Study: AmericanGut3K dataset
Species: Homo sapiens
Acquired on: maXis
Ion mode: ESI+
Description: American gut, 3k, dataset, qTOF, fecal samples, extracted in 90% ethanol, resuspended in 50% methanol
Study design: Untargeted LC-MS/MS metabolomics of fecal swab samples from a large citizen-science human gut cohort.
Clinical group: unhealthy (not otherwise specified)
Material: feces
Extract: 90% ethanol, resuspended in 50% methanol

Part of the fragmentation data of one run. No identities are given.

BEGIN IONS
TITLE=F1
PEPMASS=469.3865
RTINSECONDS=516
89.061 2
109.101 2
167.073 2
267.143 2
287.985 1
301.123 2
311.285 2
347.206 2
452.395 1
453.084 1
466.385 2
466.538 3
467.818 1
469.385 100
END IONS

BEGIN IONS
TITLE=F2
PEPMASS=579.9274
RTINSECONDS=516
115.111 100
117.091 49
173.155 65
175.132 40
177.117 20
214.152 44
243.175 24
278.852 26
289.242 29
311.293 54
330.245 26
559.475 27
571.906 25
579.924 65
END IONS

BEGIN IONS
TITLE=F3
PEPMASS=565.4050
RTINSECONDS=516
87.046 14
117.090 21
175.133 11
202.142 5
218.160 10
262.180 6
281.292 7
283.289 6
310.310 17
311.293 24
342.746 6
562.328 12
563.340 9
565.408 100
END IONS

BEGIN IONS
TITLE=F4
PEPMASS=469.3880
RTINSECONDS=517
80.054 3
98.983 3
125.045 3
129.072 2
253.191 2
270.239 2
299.263 2
300.270 2
435.667 2
450.289 2
466.276 2
467.297 3
467.386 4
469.386 100
END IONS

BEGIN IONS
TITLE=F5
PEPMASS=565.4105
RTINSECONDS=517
87.042 11
101.099 9
117.089 8
173.151 10
191.798 7
218.157 14
267.198 7
282.279 16
310.312 21
311.300 19
312.305 10
315.712 6
562.308 8
565.409 100
END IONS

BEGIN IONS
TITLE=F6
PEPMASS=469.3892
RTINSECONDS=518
85.102 5
97.101 5
133.087 4
135.114 7
161.134 4
215.146 3
265.989 4
275.043 4
288.088 4
379.293 4
407.352 4
452.350 4
467.293 4
469.386 100
END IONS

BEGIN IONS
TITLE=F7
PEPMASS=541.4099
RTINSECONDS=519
175.132 12
213.983 12
234.236 15
263.087 12
282.279 14
283.260 18
283.287 26
300.294 13
311.304 16
355.086 12
538.380 27
538.529 35
539.396 15
541.407 100
END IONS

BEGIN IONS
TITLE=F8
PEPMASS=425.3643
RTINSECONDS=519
81.069 9
85.028 7
98.988 10
126.137 8
152.152 8
187.154 8
195.090 8
196.126 7
257.157 9
284.807 8
287.272 8
364.813 9
373.282 8
425.360 100
END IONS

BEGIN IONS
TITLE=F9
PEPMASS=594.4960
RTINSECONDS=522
89.061 4
115.115 6
173.157 8
233.173 5
309.333 6
310.314 16
339.325 100
340.328 21
341.324 4
577.470 22
594.494 18
END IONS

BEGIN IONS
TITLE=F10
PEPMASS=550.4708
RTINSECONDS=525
81.030 9
89.061 14
176.785 13
280.281 13
282.286 16
302.921 8
339.327 100
340.328 52
348.249 11
371.091 9
460.858 9
533.455 9
548.574 11
550.473 13
END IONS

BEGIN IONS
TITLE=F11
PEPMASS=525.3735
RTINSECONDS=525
84.078 7
135.115 9
264.261 8
298.336 7
310.320 8
349.277 7
355.254 6
418.269 9
465.244 10
497.351 9
522.386 12
522.598 12
522.637 8
525.379 100
END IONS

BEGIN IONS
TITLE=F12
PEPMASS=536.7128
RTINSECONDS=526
89.060 12
99.080 18
117.091 29
146.110 13
163.157 10
186.125 30
215.149 19
233.179 12
282.278 100
283.288 12
311.300 15
339.330 39
340.331 13
363.176 11
END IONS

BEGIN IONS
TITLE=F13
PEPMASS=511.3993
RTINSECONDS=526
115.082 4
117.088 4
142.025 4
228.238 9
256.250 7
274.056 4
284.316 4
336.274 4
337.222 4
369.356 4
389.326 5
508.546 49
509.547 41
511.400 100
END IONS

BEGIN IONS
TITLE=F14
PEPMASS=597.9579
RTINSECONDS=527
81.031 42
101.095 20
115.113 51
117.090 39
173.119 19
173.154 100
175.135 24
185.135 36
231.192 28
233.175 43
243.180 24
311.313 20
339.327 23
340.337 32
END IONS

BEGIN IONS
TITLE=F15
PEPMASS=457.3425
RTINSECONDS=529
155.000 51
165.086 60
175.062 49
181.085 62
245.090 47
253.250 38
283.245 68
289.158 66
291.241 55
316.184 47
371.354 100
379.232 47
383.337 51
455.382 51
END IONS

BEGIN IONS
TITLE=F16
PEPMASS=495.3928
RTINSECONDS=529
98.985 100
99.991 5
125.096 4
137.008 5
267.172 14
268.176 8
435.360 21
436.369 7
457.361 8
493.555 4
END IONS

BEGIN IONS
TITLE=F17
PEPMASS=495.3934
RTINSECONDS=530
87.045 9
98.985 100
121.016 4
195.118 4
267.169 28
284.173 6
414.027 5
435.359 28
436.360 12
457.338 16
END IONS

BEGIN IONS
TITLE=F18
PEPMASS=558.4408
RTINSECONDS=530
79.053 6
89.058 9
98.984 9
117.091 6
123.086 6
124.088 100
125.098 7
153.127 7
163.116 6
284.994 6
309.229 7
555.423 16
556.375 20
556.420 15
END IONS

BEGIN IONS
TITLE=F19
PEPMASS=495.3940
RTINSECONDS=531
87.044 7
98.984 100
267.172 20
268.177 4
435.354 16
436.358 8
457.342 7
END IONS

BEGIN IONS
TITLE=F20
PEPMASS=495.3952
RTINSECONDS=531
98.984 100
267.173 18
435.361 18
457.342 5
493.227 4
END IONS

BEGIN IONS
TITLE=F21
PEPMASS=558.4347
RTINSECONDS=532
87.044 33
98.984 15
117.092 16
124.087 100
125.088 21
145.089 19
203.129 12
319.237 11
321.307 13
371.067 13
537.487 11
555.398 11
555.440 22
556.393 25
END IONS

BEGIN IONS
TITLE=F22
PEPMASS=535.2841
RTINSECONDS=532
100.076 15
101.069 22
115.081 14
175.135 30
186.125 18
198.909 100
199.905 22
273.244 16
281.296 28
282.285 77
299.302 18
349.085 19
450.218 19
533.378 17
END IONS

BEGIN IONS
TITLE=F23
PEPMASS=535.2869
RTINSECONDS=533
85.033 11
85.104 10
98.987 10
117.088 11
166.921 11
198.910 100
200.913 13
221.134 15
235.176 10
281.292 11
282.274 56
290.227 11
500.276 15
519.304 11
END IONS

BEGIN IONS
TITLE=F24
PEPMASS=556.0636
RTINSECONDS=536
81.030 8
87.046 8
117.092 13
124.087 100
146.113 9
175.128 12
186.128 18
206.140 8
215.149 8
233.179 16
273.186 8
273.698 8
539.261 10
554.427 14
END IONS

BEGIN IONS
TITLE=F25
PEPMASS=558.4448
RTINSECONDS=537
81.029 12
87.045 13
98.986 9
117.090 25
124.087 100
125.091 18
146.120 9
175.127 12
186.123 22
220.889 8
335.043 7
555.441 9
556.372 13
556.439 8
END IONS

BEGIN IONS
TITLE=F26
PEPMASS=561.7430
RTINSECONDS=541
81.031 21
99.084 16
124.089 98
125.091 25
233.171 15
244.169 12
273.181 19
282.278 100
283.274 14
310.313 42
311.323 13
327.336 20
559.384 71
559.486 13
END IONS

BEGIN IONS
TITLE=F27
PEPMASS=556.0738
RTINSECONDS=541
87.043 25
108.094 11
117.090 21
124.086 100
175.130 28
185.112 9
186.121 19
215.144 10
233.174 21
291.220 11
509.422 11
515.335 9
553.415 9
554.413 15
END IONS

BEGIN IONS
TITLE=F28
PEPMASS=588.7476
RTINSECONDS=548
81.030 45
113.061 48
117.090 74
175.134 100
186.129 48
233.176 88
248.170 61
267.173 52
313.199 100
487.320 71
558.012 50
585.938 59
586.066 52
586.499 50
END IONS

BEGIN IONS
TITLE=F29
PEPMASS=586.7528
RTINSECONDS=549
81.032 32
115.080 23
117.091 100
175.133 23
186.128 40
215.142 33
233.178 42
247.826 24
248.158 20
309.335 19
418.302 21
531.250 27
554.475 21
558.008 34
END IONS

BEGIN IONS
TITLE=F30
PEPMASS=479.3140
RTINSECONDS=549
80.979 4
98.985 100
116.996 5
133.086 7
225.240 5
226.219 4
267.173 23
282.279 4
435.356 9
436.363 7
END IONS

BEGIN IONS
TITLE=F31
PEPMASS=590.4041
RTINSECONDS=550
81.030 7
117.090 16
175.130 5
185.137 6
186.126 14
215.147 14
247.831 6
267.178 6
273.181 8
310.310 7
563.383 6
587.551 100
588.553 47
590.402 42
END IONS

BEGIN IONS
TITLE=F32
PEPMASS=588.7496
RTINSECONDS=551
81.032 69
99.081 40
117.090 100
186.129 54
233.174 33
247.837 48
273.195 45
302.205 41
342.223 45
429.291 29
458.833 27
560.158 27
563.386 28
586.404 25
END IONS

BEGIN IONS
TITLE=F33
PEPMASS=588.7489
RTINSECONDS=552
81.030 37
87.041 27
117.090 77
175.133 100
180.979 23
186.123 46
215.143 42
233.177 40
310.297 25
330.222 23
331.236 27
335.216 22
505.340 33
586.073 22
END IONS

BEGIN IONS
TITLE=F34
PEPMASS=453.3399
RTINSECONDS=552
98.984 100
116.996 4
133.087 6
184.135 6
187.040 40
188.042 5
191.126 4
267.170 13
268.170 8
435.363 10
436.317 5
453.339 20
END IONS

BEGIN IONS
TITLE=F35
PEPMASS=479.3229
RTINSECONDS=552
98.984 100
116.994 5
267.170 11
268.175 6
435.364 11
436.357 6
479.323 16
END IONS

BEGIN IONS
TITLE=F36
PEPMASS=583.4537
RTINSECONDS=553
117.088 8
138.120 8
175.133 19
206.138 7
217.154 7
233.176 26
291.210 11
302.213 10
306.749 8
334.260 7
409.271 12
558.002 8
581.266 12
583.458 100
END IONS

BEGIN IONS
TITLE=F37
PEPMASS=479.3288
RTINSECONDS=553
98.985 100
116.993 7
267.171 16
282.286 5
311.131 6
435.359 13
436.374 7
479.326 29
END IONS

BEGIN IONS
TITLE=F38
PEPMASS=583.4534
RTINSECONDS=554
115.074 8
118.095 6
143.943 6
157.099 6
161.136 5
175.130 7
203.914 6
215.148 9
233.176 13
580.557 9
581.248 6
581.471 6
581.550 6
583.455 100
END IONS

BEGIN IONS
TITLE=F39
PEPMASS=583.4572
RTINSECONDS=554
81.015 4
81.032 5
117.090 7
186.125 6
244.164 9
280.264 5
291.224 5
324.891 4
505.333 4
565.488 5
580.545 6
581.407 6
581.459 4
583.453 100
END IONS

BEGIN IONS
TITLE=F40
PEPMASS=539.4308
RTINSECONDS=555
89.061 6
131.070 6
131.112 11
233.184 6
282.279 79
300.287 5
440.538 11
522.434 6
536.622 15
537.040 7
537.255 7
537.508 10
537.552 35
539.430 100
END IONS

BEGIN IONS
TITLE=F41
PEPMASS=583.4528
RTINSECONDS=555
117.090 13
121.100 7
133.061 6
175.133 7
186.119 7
273.187 6
389.251 7
558.019 15
580.255 8
580.352 6
580.562 9
581.435 13
581.910 15
583.458 100
END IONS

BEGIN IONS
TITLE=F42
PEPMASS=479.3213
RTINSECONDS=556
98.985 100
124.938 5
267.180 8
311.135 7
435.363 14
436.367 6
479.319 28
END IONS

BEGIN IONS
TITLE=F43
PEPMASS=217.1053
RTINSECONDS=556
105.032 9
153.128 5
158.070 10
159.086 8
162.120 13
175.080 7
217.105 100
END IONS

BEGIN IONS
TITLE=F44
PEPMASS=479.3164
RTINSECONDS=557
87.045 7
98.985 100
267.173 17
311.130 6
435.359 17
436.371 6
END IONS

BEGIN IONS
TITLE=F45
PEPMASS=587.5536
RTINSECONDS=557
115.078 7
117.091 14
175.133 6
223.122 5
233.175 7
273.184 6
349.269 5
495.814 5
558.015 5
584.466 5
584.490 5
585.457 10
586.051 9
587.551 100
END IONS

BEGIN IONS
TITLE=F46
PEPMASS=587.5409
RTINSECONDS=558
81.031 14
117.090 43
175.135 100
186.119 12
204.152 13
251.177 11
253.073 13
267.180 14
319.089 15
360.249 16
430.463 12
557.626 15
584.464 49
585.448 26
END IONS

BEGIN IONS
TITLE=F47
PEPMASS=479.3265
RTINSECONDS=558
98.984 100
228.191 4
267.170 13
387.804 4
435.361 22
436.365 10
479.327 50
END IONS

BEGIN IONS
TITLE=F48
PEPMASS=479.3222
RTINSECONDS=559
80.975 9
98.984 100
131.084 4
168.077 4
267.175 19
347.136 4
428.183 5
435.364 12
436.359 9
437.361 5
479.325 72
END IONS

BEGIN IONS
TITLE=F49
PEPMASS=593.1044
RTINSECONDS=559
81.032 16
101.099 12
117.092 84
175.134 100
186.124 40
204.153 13
213.964 12
233.176 55
259.853 13
260.177 12
291.214 18
310.309 29
407.294 15
581.275 11
END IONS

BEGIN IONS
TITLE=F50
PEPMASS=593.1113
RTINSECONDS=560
87.045 25
99.082 19
117.094 55
175.134 100
176.137 15
204.157 19
215.150 12
233.175 27
291.217 22
292.222 15
310.315 29
349.260 15
456.331 12
590.072 15
END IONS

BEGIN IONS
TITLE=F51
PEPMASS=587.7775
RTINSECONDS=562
112.072 24
115.075 37
117.090 85
141.165 30
162.971 27
175.133 100
200.122 24
291.223 34
314.073 27
372.179 26
424.316 24
566.517 25
573.585 27
584.413 27
END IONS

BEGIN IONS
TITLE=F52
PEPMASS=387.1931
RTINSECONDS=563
107.085 9
109.096 9
237.167 6
295.188 10
299.195 8
327.020 8
339.341 7
341.194 17
347.203 6
355.087 8
358.691 6
385.259 11
385.309 10
387.199 100
END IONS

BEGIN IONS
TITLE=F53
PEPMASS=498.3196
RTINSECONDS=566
87.045 8
98.984 100
203.126 10
267.170 16
268.178 10
435.363 12
437.364 8
438.201 8
457.341 48
458.265 10
459.375 12
495.576 11
496.296 8
496.577 15
END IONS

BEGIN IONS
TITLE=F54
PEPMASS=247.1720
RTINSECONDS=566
80.946 4
83.054 4
107.059 6
124.087 100
125.092 11
148.093 10
165.115 11
182.112 5
184.087 6
188.112 7
189.118 6
203.031 6
206.135 20
228.237 4
END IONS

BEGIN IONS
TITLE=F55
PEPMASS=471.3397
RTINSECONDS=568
85.099 5
98.983 11
104.991 12
175.132 4
177.121 8
245.020 5
324.099 6
400.991 4
415.005 4
427.268 4
454.312 7
468.356 11
468.739 6
471.333 100
END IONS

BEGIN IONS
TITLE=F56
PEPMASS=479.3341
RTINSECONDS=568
98.984 100
100.991 6
267.168 15
435.314 5
435.359 7
END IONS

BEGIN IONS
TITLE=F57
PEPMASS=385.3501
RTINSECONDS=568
80.949 47
85.064 53
87.044 82
109.064 47
141.088 65
182.191 53
185.139 43
187.151 73
281.198 55
296.099 61
338.340 86
339.347 55
383.280 96
385.355 100
END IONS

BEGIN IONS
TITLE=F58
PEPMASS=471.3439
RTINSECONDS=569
104.971 8
104.992 28
140.039 8
383.342 13
411.317 7
426.274 6
430.103 6
448.323 9
451.334 6
452.361 6
468.442 10
468.514 5
469.343 8
471.339 100
END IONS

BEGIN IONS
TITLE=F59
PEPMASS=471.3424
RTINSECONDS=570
98.985 56
104.994 61
121.103 72
139.113 58
311.700 78
312.180 56
317.220 100
385.243 75
423.338 89
448.235 47
454.325 67
468.363 53
468.528 78
469.841 72
END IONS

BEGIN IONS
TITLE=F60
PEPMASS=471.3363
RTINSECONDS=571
98.982 10
104.993 18
229.208 9
233.056 6
281.037 8
339.205 9
409.215 8
411.312 9
414.983 9
469.444 5
471.335 100
END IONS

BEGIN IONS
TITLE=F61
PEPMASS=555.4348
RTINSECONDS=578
81.030 10
87.044 50
124.091 13
203.126 9
223.069 16
264.267 15
280.261 9
312.258 18
401.438 10
539.271 11
552.538 15
553.352 26
553.848 24
555.432 100
END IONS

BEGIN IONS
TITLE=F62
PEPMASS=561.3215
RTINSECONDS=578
124.085 18
125.082 11
281.309 6
310.305 22
353.227 9
420.237 10
435.366 6
479.332 8
515.314 10
557.396 6
559.379 69
559.515 28
559.612 8
561.326 100
END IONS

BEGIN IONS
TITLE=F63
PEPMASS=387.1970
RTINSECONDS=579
220.866 5
253.256 5
272.137 4
339.261 4
341.193 10
347.825 7
371.231 5
376.140 4
385.257 47
387.201 100
END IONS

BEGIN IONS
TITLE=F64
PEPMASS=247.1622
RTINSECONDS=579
121.066 6
124.086 100
125.082 13
147.116 5
148.084 23
189.111 5
247.165 21
END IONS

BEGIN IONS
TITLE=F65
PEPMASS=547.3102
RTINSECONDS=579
111.064 7
124.937 16
203.116 7
233.071 10
239.124 10
298.346 12
337.756 8
387.127 8
479.326 100
480.366 9
499.286 8
544.358 8
545.306 7
545.364 22
END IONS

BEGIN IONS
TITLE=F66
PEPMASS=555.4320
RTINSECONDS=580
87.045 30
109.105 10
124.086 23
203.132 22
261.173 13
312.255 10
329.293 11
373.080 11
373.104 10
423.970 11
495.294 11
509.404 20
552.631 21
555.435 100
END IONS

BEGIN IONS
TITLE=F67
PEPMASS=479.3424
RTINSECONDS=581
91.054 6
98.985 100
124.938 18
142.946 4
267.171 19
268.177 7
311.129 15
312.123 4
312.137 6
435.354 13
436.294 6
436.353 4
437.458 4
477.281 5
END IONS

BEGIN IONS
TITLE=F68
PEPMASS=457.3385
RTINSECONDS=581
98.987 8
203.071 3
210.095 3
216.985 3
278.135 3
289.147 7
313.133 3
393.134 5
402.228 3
411.256 4
455.334 2
457.345 100
END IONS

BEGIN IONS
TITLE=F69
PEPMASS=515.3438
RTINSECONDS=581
98.982 48
137.012 48
204.130 55
208.914 86
290.696 64
390.737 52
468.368 50
512.366 59
512.403 48
512.498 67
512.794 55
513.318 52
513.471 60
513.520 100
END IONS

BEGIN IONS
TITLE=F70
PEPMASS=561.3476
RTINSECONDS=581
124.084 78
125.085 11
151.117 11
226.949 10
234.196 14
279.105 10
309.325 13
310.311 24
409.669 12
513.383 13
515.314 20
554.898 10
558.375 13
559.380 100
END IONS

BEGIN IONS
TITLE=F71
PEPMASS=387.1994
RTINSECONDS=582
221.006 4
283.146 5
341.142 6
341.192 21
368.028 5
371.229 8
385.254 44
385.300 10
387.199 100
END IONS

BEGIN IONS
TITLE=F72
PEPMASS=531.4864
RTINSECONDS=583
113.073 9
157.120 9
199.033 7
233.066 7
256.261 7
266.242 7
278.027 9
370.231 7
435.860 8
476.457 8
489.001 10
495.304 9
528.387 8
531.490 100
END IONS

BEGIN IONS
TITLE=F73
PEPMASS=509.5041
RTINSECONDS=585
80.948 18
87.044 13
157.127 21
228.236 16
254.247 28
256.268 15
271.269 20
282.274 26
283.175 14
283.266 22
310.311 22
381.327 11
507.335 35
509.509 100
END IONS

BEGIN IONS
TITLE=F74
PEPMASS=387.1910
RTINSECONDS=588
90.977 17
133.085 17
199.190 12
283.157 11
329.120 20
329.166 14
338.840 20
339.338 13
341.194 36
344.755 11
351.209 14
384.995 11
385.251 100
385.284 54
END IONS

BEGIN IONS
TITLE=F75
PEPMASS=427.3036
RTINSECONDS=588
163.113 8
166.096 6
167.073 8
177.028 6
261.959 7
313.839 10
329.126 8
337.328 11
358.958 8
381.300 7
425.247 7
425.279 7
425.462 6
427.302 100
END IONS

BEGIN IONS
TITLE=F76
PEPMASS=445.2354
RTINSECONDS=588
90.978 34
98.985 29
131.071 29
216.929 30
228.096 39
341.185 27
399.237 76
400.190 19
440.344 40
443.133 40
443.292 64
443.342 100
END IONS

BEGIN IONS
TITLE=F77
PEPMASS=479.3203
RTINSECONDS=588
80.949 2
87.046 2
89.052 2
98.984 12
124.937 5
267.172 5
311.137 10
364.892 2
388.057 2
416.105 2
453.263 1
476.301 2
477.320 2
479.325 100
END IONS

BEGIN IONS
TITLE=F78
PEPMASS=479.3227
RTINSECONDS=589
80.973 1
89.060 1
98.985 20
116.996 4
124.937 9
145.081 1
157.119 1
267.172 6
311.139 9
435.353 4
436.364 3
465.371 2
476.397 1
479.324 100
END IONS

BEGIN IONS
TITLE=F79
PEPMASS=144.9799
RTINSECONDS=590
86.061 5
121.965 100
122.970 6
123.964 6
131.960 49
END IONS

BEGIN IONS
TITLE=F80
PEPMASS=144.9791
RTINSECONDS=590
121.966 100
131.962 17
END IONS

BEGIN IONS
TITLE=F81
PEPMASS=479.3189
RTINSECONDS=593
98.985 12
124.937 4
142.946 2
181.084 1
311.135 5
312.139 2
328.064 1
343.220 1
408.133 2
459.804 1
475.233 1
476.306 1
477.282 2
479.322 100
END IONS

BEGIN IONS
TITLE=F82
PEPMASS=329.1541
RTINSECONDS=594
97.102 8
135.003 8
158.963 9
165.118 15
175.151 11
207.104 6
245.199 7
265.152 6
283.170 6
310.308 7
311.175 5
325.762 6
327.111 11
329.158 100
END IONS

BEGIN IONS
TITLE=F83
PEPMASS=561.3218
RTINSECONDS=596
124.937 7
243.248 8
352.394 7
445.237 7
457.268 9
479.322 8
515.332 12
558.369 9
559.250 8
559.379 69
559.438 14
559.523 40
559.611 7
561.322 100
END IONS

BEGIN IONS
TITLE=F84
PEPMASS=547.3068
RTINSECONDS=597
161.085 8
161.134 6
298.346 10
311.132 10
389.288 8
435.174 7
479.323 100
480.320 22
487.333 8
544.368 7
544.580 9
545.296 7
545.344 9
545.381 21
END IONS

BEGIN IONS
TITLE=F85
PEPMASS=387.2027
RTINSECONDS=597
82.945 5
88.074 8
133.087 9
283.149 5
287.155 4
329.398 10
340.364 6
341.197 5
368.010 12
371.237 11
385.210 7
385.254 53
387.197 100
END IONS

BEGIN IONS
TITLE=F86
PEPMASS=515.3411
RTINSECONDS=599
83.063 50
183.138 73
189.014 67
248.233 42
256.263 96
281.297 67
283.269 69
300.284 54
307.286 46
405.173 40
446.993 42
457.343 87
504.444 87
513.369 100
END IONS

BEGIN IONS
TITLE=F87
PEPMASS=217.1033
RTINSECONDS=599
80.949 36
90.976 14
174.955 5
217.105 100
END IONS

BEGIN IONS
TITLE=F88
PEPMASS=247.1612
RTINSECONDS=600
124.087 100
125.088 11
148.083 6
149.090 4
165.111 5
206.141 6
END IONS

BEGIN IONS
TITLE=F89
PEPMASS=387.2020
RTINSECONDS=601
134.997 4
157.818 4
160.028 3
181.928 5
246.187 4
321.154 7
341.194 7
348.989 4
351.199 4
353.235 5
366.849 4
378.389 5
385.258 20
387.201 100
END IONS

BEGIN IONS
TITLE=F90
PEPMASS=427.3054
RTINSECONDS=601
80.949 5
90.976 7
91.980 8
139.110 6
177.089 5
184.119 8
190.904 6
238.978 7
311.293 5
411.981 10
425.211 7
425.270 8
425.465 8
427.303 100
END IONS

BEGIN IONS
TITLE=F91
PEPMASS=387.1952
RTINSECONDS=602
82.941 7
83.085 7
90.126 8
158.969 8
163.000 8
177.120 10
315.297 7
322.392 9
341.191 11
382.898 7
385.166 9
385.253 43
385.295 11
387.200 100
END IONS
